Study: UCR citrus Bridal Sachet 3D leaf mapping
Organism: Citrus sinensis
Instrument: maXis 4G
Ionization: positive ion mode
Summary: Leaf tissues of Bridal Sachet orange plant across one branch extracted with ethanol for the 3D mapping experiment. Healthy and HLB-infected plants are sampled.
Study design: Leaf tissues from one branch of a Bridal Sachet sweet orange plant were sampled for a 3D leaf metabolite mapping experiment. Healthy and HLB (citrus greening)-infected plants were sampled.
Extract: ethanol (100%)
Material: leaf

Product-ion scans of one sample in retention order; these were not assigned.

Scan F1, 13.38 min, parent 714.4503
155.066: 1%
171.061: 2%
199.096: 3%
243.123: 2%
271.154: 2%
287.147: 3%
375.198: 2%
435.225: 1%
463.259: 2%
641.356: 3%
711.500: 5%
712.579: 1%
714.451: 100%

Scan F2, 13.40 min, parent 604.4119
89.051: 22%
90.066: 15%
133.088: 27%
165.087: 15%
177.113: 23%
205.111: 17%
233.191: 29%
277.220: 46%
344.723: 15%
491.280: 18%
537.339: 22%
559.386: 19%
602.360: 15%
604.408: 100%

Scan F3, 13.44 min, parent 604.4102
89.055: 28%
102.068: 13%
133.086: 11%
165.087: 14%
219.125: 13%
221.129: 11%
233.188: 27%
252.195: 10%
437.232: 14%
516.382: 10%
537.331: 11%
538.343: 14%
589.412: 11%
604.411: 100%

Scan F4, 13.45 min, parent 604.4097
89.056: 18%
147.074: 12%
233.189: 22%
247.157: 9%
277.221: 20%
321.228: 9%
353.214: 10%
471.331: 9%
491.277: 10%
515.356: 9%
516.361: 9%
537.341: 27%
601.333: 9%
604.408: 100%

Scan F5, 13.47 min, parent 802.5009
218.076: 5%
271.160: 3%
287.146: 4%
375.200: 3%
419.226: 2%
463.253: 2%
479.248: 4%
523.283: 2%
551.306: 2%
669.413: 5%
781.522: 3%
798.547: 10%
799.501: 3%
802.501: 100%

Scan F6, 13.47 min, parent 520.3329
81.030: 28%
89.056: 85%
133.085: 90%
144.074: 59%
191.103: 31%
226.947: 27%
277.216: 76%
493.532: 30%
503.317: 48%
509.848: 29%
511.312: 30%
511.822: 48%
517.354: 52%
520.337: 100%

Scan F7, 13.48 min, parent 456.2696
166.089: 25%
177.111: 8%
232.097: 9%
232.131: 8%
248.131: 8%
271.153: 9%
277.226: 14%
283.166: 9%
304.195: 10%
389.224: 11%
445.280: 13%
453.313: 11%
454.221: 11%
456.273: 100%

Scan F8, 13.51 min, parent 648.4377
89.054: 15%
133.108: 7%
159.107: 7%
165.090: 9%
199.096: 8%
233.189: 20%
234.193: 17%
237.074: 7%
279.161: 8%
478.298: 11%
481.266: 15%
581.364: 42%
582.366: 20%
648.435: 100%

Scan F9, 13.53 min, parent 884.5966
89.053: 7%
121.063: 8%
133.087: 5%
147.080: 7%
233.191: 15%
277.219: 14%
523.272: 5%
639.347: 5%
713.447: 66%
714.449: 21%
757.453: 5%
867.563: 7%
868.569: 6%
884.593: 100%

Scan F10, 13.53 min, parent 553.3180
215.996: 4%
217.932: 4%
229.060: 6%
234.072: 4%
288.939: 4%
311.678: 4%
342.770: 3%
509.426: 4%
523.318: 5%
550.596: 4%
550.641: 6%
551.324: 44%
551.629: 10%
553.320: 100%

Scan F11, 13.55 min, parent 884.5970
89.055: 6%
133.082: 11%
155.069: 3%
165.082: 4%
233.188: 11%
259.206: 5%
277.217: 10%
713.443: 42%
714.455: 17%
715.440: 5%
757.473: 5%
801.490: 4%
867.565: 12%
884.598: 100%

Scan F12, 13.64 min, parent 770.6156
207.142: 5%
233.192: 5%
283.263: 100%
284.264: 19%
713.449: 11%
768.506: 5%
770.615: 57%

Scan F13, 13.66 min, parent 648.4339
101.090: 12%
117.084: 12%
133.088: 24%
147.079: 17%
186.122: 17%
209.108: 15%
244.165: 16%
247.838: 14%
258.200: 11%
277.216: 23%
286.865: 17%
581.370: 38%
582.370: 31%
648.432: 100%

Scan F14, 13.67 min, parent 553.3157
80.946: 3%
122.923: 2%
234.190: 3%
234.959: 3%
317.213: 3%
348.218: 3%
387.739: 3%
523.231: 3%
524.364: 3%
550.628: 12%
551.071: 4%
551.323: 32%
551.635: 9%
553.320: 100%

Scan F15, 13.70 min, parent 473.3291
80.946: 19%
89.055: 100%
133.086: 53%
165.088: 19%
166.083: 16%
188.104: 29%
221.129: 30%
230.162: 16%
253.155: 16%
277.223: 18%
411.229: 19%
459.286: 18%
460.288: 34%
471.342: 39%

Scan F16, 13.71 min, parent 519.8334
89.055: 60%
133.077: 73%
165.090: 49%
177.115: 61%
221.133: 57%
226.946: 41%
277.212: 71%
304.724: 40%
503.314: 100%
508.846: 42%
509.353: 69%
511.821: 54%
512.302: 43%
518.326: 50%

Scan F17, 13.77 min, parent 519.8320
89.057: 69%
121.061: 45%
133.082: 95%
177.118: 41%
188.101: 82%
199.128: 48%
209.119: 41%
221.139: 40%
232.130: 38%
276.157: 38%
501.344: 38%
503.307: 100%
508.838: 47%
511.320: 52%

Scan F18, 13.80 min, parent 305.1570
91.049: 2%
113.053: 3%
212.232: 3%
213.249: 2%
235.193: 2%
247.099: 3%
303.139: 13%
305.157: 100%

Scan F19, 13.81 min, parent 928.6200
89.055: 17%
133.085: 11%
177.112: 7%
179.897: 8%
233.192: 14%
262.107: 8%
277.214: 12%
328.756: 5%
551.263: 7%
625.398: 13%
757.474: 79%
758.471: 24%
911.593: 14%
928.614: 100%

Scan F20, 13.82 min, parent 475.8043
133.083: 57%
165.092: 40%
166.091: 59%
177.111: 45%
221.140: 35%
234.194: 33%
239.145: 38%
276.156: 45%
277.217: 42%
411.235: 84%
459.281: 100%
467.795: 56%
473.325: 38%
475.805: 45%

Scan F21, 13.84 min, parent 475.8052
89.054: 51%
133.085: 81%
177.111: 65%
188.103: 29%
254.140: 30%
277.223: 32%
282.176: 33%
304.202: 57%
408.748: 29%
411.225: 100%
459.280: 92%
467.277: 32%
473.246: 28%
473.343: 45%

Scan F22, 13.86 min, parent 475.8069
89.057: 55%
121.063: 29%
131.065: 28%
133.083: 57%
177.108: 39%
210.119: 39%
232.129: 53%
304.198: 49%
409.257: 27%
411.234: 39%
451.246: 25%
459.281: 100%
464.817: 48%
467.295: 49%

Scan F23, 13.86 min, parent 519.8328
89.058: 100%
102.064: 45%
133.083: 90%
177.115: 42%
190.901: 38%
232.129: 47%
254.144: 56%
277.211: 35%
455.255: 54%
503.319: 35%
511.328: 46%
517.357: 62%
517.855: 57%
519.828: 66%

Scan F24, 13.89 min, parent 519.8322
89.054: 45%
90.972: 58%
133.084: 67%
166.089: 50%
177.108: 100%
178.108: 44%
233.192: 50%
353.181: 42%
450.238: 55%
453.275: 53%
509.333: 46%
511.315: 64%
511.824: 50%
517.305: 49%

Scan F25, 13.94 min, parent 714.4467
155.065: 2%
199.092: 3%
287.146: 2%
303.143: 2%
375.200: 4%
391.194: 2%
392.193: 2%
435.220: 2%
463.242: 2%
479.245: 2%
581.372: 2%
641.350: 1%
711.481: 2%
714.446: 100%

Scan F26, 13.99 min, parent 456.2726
113.128: 8%
121.058: 4%
133.081: 8%
158.962: 6%
164.107: 6%
166.090: 4%
285.916: 4%
289.158: 4%
304.187: 4%
329.164: 8%
389.718: 7%
390.224: 4%
453.197: 5%
456.269: 100%

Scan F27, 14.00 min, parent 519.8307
89.055: 60%
121.060: 51%
133.083: 51%
177.111: 100%
188.099: 35%
221.133: 28%
233.194: 23%
278.229: 29%
449.278: 25%
455.252: 36%
508.839: 35%
509.342: 27%
511.321: 33%
511.814: 28%

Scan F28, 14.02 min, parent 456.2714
113.128: 11%
129.983: 9%
133.083: 16%
171.067: 8%
188.103: 13%
211.138: 7%
227.012: 7%
232.137: 14%
245.102: 9%
290.128: 8%
331.177: 7%
351.208: 7%
389.213: 9%
456.270: 100%

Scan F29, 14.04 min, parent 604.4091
89.054: 23%
121.061: 15%
133.085: 19%
165.087: 14%
233.196: 36%
405.287: 11%
412.379: 11%
456.768: 14%
491.279: 11%
537.343: 53%
538.340: 11%
589.403: 12%
601.346: 21%
604.403: 100%

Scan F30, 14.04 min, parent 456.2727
87.045: 9%
133.087: 8%
155.064: 7%
166.092: 8%
177.109: 8%
210.117: 9%
247.976: 7%
305.998: 8%
326.211: 7%
438.898: 7%
448.105: 7%
451.241: 7%
454.296: 9%
456.270: 100%

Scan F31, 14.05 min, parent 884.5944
121.064: 6%
133.079: 8%
147.078: 4%
233.189: 18%
277.214: 6%
581.361: 4%
713.445: 38%
714.456: 13%
715.443: 4%
716.466: 5%
757.466: 6%
758.481: 7%
867.568: 16%
884.593: 100%

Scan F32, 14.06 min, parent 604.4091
133.080: 28%
177.105: 12%
205.104: 14%
221.135: 15%
233.191: 17%
277.220: 12%
309.195: 13%
341.167: 14%
537.342: 63%
538.347: 12%
541.337: 13%
544.336: 13%
559.380: 12%
604.406: 100%

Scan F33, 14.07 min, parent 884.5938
89.056: 5%
121.061: 5%
133.085: 6%
177.113: 7%
233.190: 23%
234.198: 8%
277.215: 10%
581.361: 7%
713.449: 33%
714.449: 18%
757.481: 7%
758.470: 6%
867.566: 16%
884.598: 100%

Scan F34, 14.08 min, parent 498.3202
494.320: 4%
495.321: 100%
496.324: 19%

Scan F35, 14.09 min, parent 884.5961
121.063: 7%
133.084: 7%
209.109: 7%
221.135: 7%
233.188: 28%
234.199: 9%
277.218: 24%
551.303: 8%
713.450: 48%
714.469: 13%
715.445: 10%
757.465: 14%
867.557: 7%
884.598: 100%

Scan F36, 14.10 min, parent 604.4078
209.125: 11%
232.128: 9%
233.180: 10%
277.213: 19%
278.222: 14%
309.227: 11%
342.707: 11%
420.791: 10%
437.232: 9%
537.342: 52%
538.339: 11%
541.343: 18%
598.460: 11%
604.405: 100%

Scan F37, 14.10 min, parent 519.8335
89.055: 56%
108.068: 27%
133.084: 100%
177.129: 46%
233.190: 67%
282.180: 44%
304.190: 31%
456.275: 50%
503.304: 91%
504.316: 38%
508.831: 42%
511.317: 50%
511.823: 41%
517.371: 34%

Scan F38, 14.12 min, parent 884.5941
89.056: 19%
133.083: 14%
147.076: 6%
233.191: 25%
277.217: 20%
625.403: 6%
669.418: 9%
713.441: 51%
714.449: 34%
715.447: 6%
757.468: 7%
758.478: 7%
867.588: 6%
884.593: 100%

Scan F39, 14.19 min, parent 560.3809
89.055: 29%
121.062: 22%
133.080: 18%
177.113: 31%
205.121: 12%
221.142: 17%
226.948: 20%
233.188: 25%
243.157: 16%
277.218: 50%
278.226: 15%
493.312: 20%
552.870: 12%
560.385: 100%

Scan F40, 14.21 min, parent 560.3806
89.054: 46%
133.083: 29%
149.094: 13%
160.116: 11%
165.082: 14%
177.120: 14%
217.179: 11%
221.136: 16%
226.953: 20%
234.190: 23%
307.221: 12%
456.781: 13%
493.318: 28%
560.385: 100%

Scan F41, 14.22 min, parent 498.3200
87.041: 5%
226.950: 6%
489.306: 4%
495.321: 100%
496.320: 25%

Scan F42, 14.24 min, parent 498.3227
177.108: 6%
188.104: 5%
226.949: 4%
233.187: 5%
489.304: 4%
494.318: 8%
495.323: 100%
496.326: 19%

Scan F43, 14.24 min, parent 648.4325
133.087: 9%
135.115: 9%
165.093: 9%
177.112: 8%
205.109: 8%
219.197: 8%
233.189: 9%
249.145: 8%
277.221: 15%
316.191: 7%
361.237: 11%
581.366: 67%
582.366: 27%
648.435: 100%

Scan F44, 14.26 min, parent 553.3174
127.031: 2%
158.965: 2%
304.231: 2%
311.126: 3%
448.757: 2%
482.491: 2%
493.316: 3%
522.821: 2%
546.322: 2%
550.625: 5%
551.322: 16%
551.632: 3%
551.667: 2%
553.318: 100%

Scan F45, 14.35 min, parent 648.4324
82.940: 16%
121.061: 39%
134.093: 11%
165.091: 15%
205.105: 17%
209.117: 15%
233.191: 49%
277.219: 20%
278.221: 11%
581.365: 93%
582.356: 34%
583.365: 20%
641.418: 16%
648.435: 100%

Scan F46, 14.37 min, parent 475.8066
89.054: 60%
133.086: 70%
144.075: 25%
165.093: 30%
210.118: 45%
315.178: 23%
320.186: 28%
407.211: 23%
411.229: 79%
411.733: 40%
459.282: 100%
464.816: 70%
473.327: 48%
475.800: 57%

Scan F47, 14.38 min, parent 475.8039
89.056: 100%
133.084: 75%
166.092: 43%
177.111: 56%
232.129: 41%
233.186: 48%
276.156: 33%
304.708: 43%
411.234: 44%
411.736: 40%
459.277: 81%
467.290: 65%
467.804: 33%
475.802: 37%

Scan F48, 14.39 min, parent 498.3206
133.084: 9%
175.102: 4%
226.949: 6%
277.215: 6%
433.245: 7%
489.809: 5%
494.316: 9%
495.320: 100%
496.319: 17%

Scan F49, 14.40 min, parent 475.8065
89.057: 60%
113.129: 31%
133.081: 80%
147.091: 26%
177.112: 81%
188.105: 25%
232.128: 39%
234.191: 25%
409.235: 25%
411.229: 50%
411.719: 25%
459.282: 100%
464.801: 31%
467.296: 26%

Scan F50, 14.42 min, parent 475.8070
89.055: 38%
121.063: 43%
133.081: 100%
204.105: 29%
210.118: 48%
233.189: 39%
263.960: 31%
277.219: 27%
304.196: 41%
363.176: 28%
411.239: 29%
459.282: 79%
467.291: 48%
475.804: 46%

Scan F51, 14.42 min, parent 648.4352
133.083: 10%
233.189: 20%
247.835: 9%
273.192: 9%
277.070: 14%
277.215: 42%
299.057: 10%
478.284: 14%
581.364: 63%
582.374: 17%
603.424: 10%
635.381: 12%
645.392: 15%
648.435: 100%

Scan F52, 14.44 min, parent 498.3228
89.056: 9%
133.083: 5%
226.953: 8%
233.187: 4%
362.928: 6%
433.236: 7%
433.742: 5%
486.823: 4%
489.312: 5%
489.811: 5%
495.255: 4%
495.321: 100%
496.328: 17%

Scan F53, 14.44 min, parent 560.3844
91.051: 23%
150.992: 15%
158.963: 22%
177.111: 28%
226.949: 18%
277.214: 36%
282.287: 16%
298.159: 15%
403.233: 16%
456.775: 16%
547.338: 17%
552.871: 16%
555.357: 17%
560.384: 100%

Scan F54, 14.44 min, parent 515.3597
121.061: 100%
133.084: 61%
195.975: 40%
209.117: 36%
233.188: 65%
254.139: 62%
277.220: 35%
359.206: 42%
452.781: 75%
471.335: 37%
508.839: 34%
509.356: 52%
511.323: 44%
515.362: 69%

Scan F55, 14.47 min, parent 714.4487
127.032: 2%
171.057: 2%
199.093: 4%
215.090: 2%
271.150: 2%
391.195: 2%
463.251: 2%
479.250: 2%
641.344: 2%
711.505: 3%
714.449: 100%

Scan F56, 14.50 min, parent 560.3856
89.056: 45%
93.067: 25%
133.079: 25%
158.959: 23%
177.111: 16%
233.189: 28%
345.740: 17%
363.168: 19%
403.231: 16%
447.254: 22%
456.771: 18%
515.355: 31%
552.852: 17%
560.383: 100%

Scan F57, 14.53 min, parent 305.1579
85.096: 2%
90.973: 2%
91.049: 2%
107.962: 2%
188.906: 1%
212.209: 1%
212.236: 1%
247.087: 2%
260.141: 2%
303.140: 7%
305.158: 100%

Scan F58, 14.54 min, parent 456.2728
89.056: 8%
113.131: 3%
133.084: 4%
158.962: 3%
166.083: 3%
233.194: 3%
271.153: 3%
277.215: 3%
389.211: 10%
389.726: 3%
407.208: 4%
445.281: 6%
454.320: 3%
456.273: 100%

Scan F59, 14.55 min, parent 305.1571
91.051: 5%
186.085: 4%
212.241: 2%
238.908: 3%
303.140: 4%
305.158: 100%

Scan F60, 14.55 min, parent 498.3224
89.057: 5%
90.973: 7%
133.082: 5%
158.962: 11%
166.086: 6%
210.123: 4%
226.950: 26%
433.247: 6%
486.833: 5%
489.311: 8%
495.255: 6%
495.321: 100%
496.325: 26%
498.329: 5%
